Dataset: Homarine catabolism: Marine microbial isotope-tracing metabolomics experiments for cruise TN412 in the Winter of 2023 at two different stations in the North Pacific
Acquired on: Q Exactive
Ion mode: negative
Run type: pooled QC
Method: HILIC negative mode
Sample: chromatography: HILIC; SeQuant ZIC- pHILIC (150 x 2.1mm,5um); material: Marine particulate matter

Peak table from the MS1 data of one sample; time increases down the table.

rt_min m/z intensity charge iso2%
17.98 61.027 7.3e4 - -
17.98 82.029 5.5e4 - -
17.98 136.051 5.3e4 - -
17.98 148.051 5.0e4 - -
17.98 204.913 4.6e4 - -
17.98 212.877 3.6e4 - -
17.98 134.035 3.2e4 - -
17.98 364.846 2.7e4 - -
17.99 122.967 1.7e5 - -
18.01 146.965 3.0e4 - -
18.04 246.930 5.0e4 - -
18.04 120.056 4.4e4 - -
18.04 244.906 3.7e4 - -
18.04 238.891 3.0e4 - -
18.05 76.969 1.1e5 - -
18.05 98.966 4.2e4 - -
18.05 176.941 2.7e4 - -
18.07 61.036 9.0e4 - -
18.07 134.918 3.3e4 - -
18.09 112.936 2.7e5 - -
18.09 314.886 2.7e4 - -
18.09 124.040 2.4e4 - -
18.10 330.871 3.2e4 - -
18.12 222.915 1.4e5 - -
18.13 188.939 1.2e5 - -
18.13 93.008 3.8e4 - -
18.13 165.040 2.4e4 - -
18.16 61.005 3.2e4 - -
18.16 96.008 2.8e4 - -
18.18 143.071 3.1e4 - -
18.20 98.966 4.9e4 - -
18.20 123.901 3.4e4 - -
18.20 114.935 2.5e4 - -
18.23 228.070 3.4e4 - -
18.24 71.013 4.6e4 - -
18.24 226.930 3.1e4 - -
18.26 61.017 1.5e5 - -
18.26 81.045 5.1e4 - -
18.27 146.965 4.3e4 - -
18.29 110.939 3.4e4 - -
